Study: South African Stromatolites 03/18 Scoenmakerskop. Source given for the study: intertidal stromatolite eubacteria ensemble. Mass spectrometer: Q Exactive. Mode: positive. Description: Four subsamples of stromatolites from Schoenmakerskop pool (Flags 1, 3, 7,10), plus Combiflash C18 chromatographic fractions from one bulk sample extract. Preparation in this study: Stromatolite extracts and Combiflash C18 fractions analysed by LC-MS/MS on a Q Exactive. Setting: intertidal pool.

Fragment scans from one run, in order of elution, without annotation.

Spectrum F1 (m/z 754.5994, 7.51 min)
m/z|Abund
236.1491|4.2
565.5168|8.5
667.5277|100.0
680.5596|36.2
754.5981|45.9

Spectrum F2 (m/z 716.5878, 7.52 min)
m/z|Abund
629.5124|100.0
642.5453|34.1
716.5810|41.3

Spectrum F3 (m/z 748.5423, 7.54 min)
m/z|Abund
91.9040|13.6
144.1021|13.1
208.1677|7.3
236.1496|65.7
340.0423|7.5
464.2982|8.4
470.3856|8.8
486.3759|9.8
488.3916|8.1
661.4767|100.0

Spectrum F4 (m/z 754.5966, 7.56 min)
m/z|Abund
667.5276|100.0
680.5590|32.3
754.5980|40.6

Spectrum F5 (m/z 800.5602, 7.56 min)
m/z|Abund
113.0599|6.2
389.2669|5.9
391.2823|6.1
645.5073|100.0
658.5392|23.3
732.5753|93.8

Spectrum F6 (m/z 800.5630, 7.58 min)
m/z|Abund
113.0599|7.8
389.2665|6.2
391.2822|7.7
645.5071|100.0
658.5388|21.6
732.5753|97.8

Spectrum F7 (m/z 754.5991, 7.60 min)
m/z|Abund
236.1494|4.1
565.5188|4.4
667.5281|100.0
680.5589|35.3
754.5979|45.7

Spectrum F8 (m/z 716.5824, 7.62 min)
m/z|Abund
629.5123|100.0
642.5444|39.8
716.5823|42.9

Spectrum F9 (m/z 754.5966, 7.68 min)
m/z|Abund
667.5277|100.0
680.5598|31.1
754.5980|50.3

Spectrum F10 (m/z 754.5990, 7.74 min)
m/z|Abund
236.1494|15.1
392.3510|4.8
446.3473|5.7
565.5182|4.8
667.5276|100.0
680.5591|39.2
722.5175|6.2
754.5999|43.3

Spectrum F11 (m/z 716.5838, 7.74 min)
m/z|Abund
629.5125|100.0
642.5434|44.2
716.5803|39.7

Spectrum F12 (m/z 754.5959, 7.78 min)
m/z|Abund
236.1496|21.7
446.3455|6.8
512.3238|4.6
565.5189|5.0
667.5282|100.0
680.5603|30.0
722.5212|11.3
754.5988|42.0

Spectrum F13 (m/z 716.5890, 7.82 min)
m/z|Abund
170.0577|5.4
547.4697|6.8
629.5127|100.0
642.5443|48.3
716.5842|40.2

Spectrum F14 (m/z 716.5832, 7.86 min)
m/z|Abund
629.5122|100.0
642.5439|37.7
716.5811|43.2

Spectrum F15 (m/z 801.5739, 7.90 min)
m/z|Abund
323.2266|14.3
341.2364|100.0
359.2466|29.7
397.2640|12.7
415.2735|10.3
443.2682|38.6
489.1418|6.3
646.5058|28.3
681.5453|7.5
733.5777|25.0

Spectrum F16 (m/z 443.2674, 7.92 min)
m/z|Abund
151.1472|5.5
300.8587|5.1
323.2268|14.8
341.2368|100.0
359.2485|33.5
397.2620|12.1
400.6622|5.8
443.2658|12.5

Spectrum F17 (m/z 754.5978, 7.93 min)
m/z|Abund
236.1501|19.0
484.2889|9.0
565.5198|4.4
667.5282|100.0
680.5599|36.5
722.5234|12.3
754.5991|46.0

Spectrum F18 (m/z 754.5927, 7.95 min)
m/z|Abund
236.1489|16.4
484.2894|5.5
565.5177|6.6
667.5275|100.0
680.5591|35.5
722.5181|14.3
754.5994|49.3

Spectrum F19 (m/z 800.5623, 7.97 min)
m/z|Abund
91.9019|4.6
91.9068|4.4
93.1107|4.9
164.0360|4.3
389.2657|6.2
645.5070|100.0
658.5401|23.4
675.1953|5.4
732.5757|73.4
753.6284|5.1

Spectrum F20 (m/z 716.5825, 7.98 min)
m/z|Abund
547.4710|6.2
561.4865|9.0
629.5126|100.0
642.5438|44.6
716.5811|47.2

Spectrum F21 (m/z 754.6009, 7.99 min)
m/z|Abund
236.1503|12.4
565.5197|6.0
667.5272|100.0
680.5588|35.7
722.5213|4.7
754.6006|48.8

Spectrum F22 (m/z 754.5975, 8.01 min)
m/z|Abund
236.1498|8.0
565.5189|8.1
667.5274|100.0
680.5601|37.9
722.5170|5.8
754.5996|50.3

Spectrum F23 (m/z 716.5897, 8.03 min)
m/z|Abund
91.9055|5.5
561.4867|9.2
629.5127|100.0
642.5436|43.7
649.9077|5.0
716.5825|46.1

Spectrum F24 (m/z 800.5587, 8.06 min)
m/z|Abund
91.9030|8.6
113.0598|8.8
199.1766|5.7
256.1097|5.5
389.2658|6.9
470.2498|6.1
645.5065|100.0
658.5405|21.9
664.4576|5.9
732.5752|97.0

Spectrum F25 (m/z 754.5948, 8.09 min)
m/z|Abund
565.5178|9.0
667.5275|100.0
680.5579|31.4
754.5964|40.4

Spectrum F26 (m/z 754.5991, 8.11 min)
m/z|Abund
565.5173|6.0
667.5276|100.0
680.5602|40.5
754.5999|44.7

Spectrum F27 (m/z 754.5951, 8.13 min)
m/z|Abund
236.1491|4.1
565.5199|6.5
667.5280|100.0
680.5579|33.2
754.5970|49.2

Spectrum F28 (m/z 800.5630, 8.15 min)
m/z|Abund
91.9065|7.0
103.0109|5.3
113.0594|7.3
220.9731|4.0
232.9405|4.7
391.2809|7.9
645.5079|100.0
658.5392|24.8
732.5737|94.2

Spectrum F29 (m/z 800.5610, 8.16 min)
m/z|Abund
112.1500|4.2
113.0599|8.3
243.9141|4.1
391.2789|6.3
645.5068|100.0
658.5375|18.2
732.5767|89.1
732.7037|9.4

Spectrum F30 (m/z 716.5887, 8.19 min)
m/z|Abund
81.0704|4.1
95.0854|5.6
263.8015|4.4
325.1789|4.2
561.4886|12.1
590.1008|4.8
629.5128|100.0
642.5424|46.7
716.5833|45.1
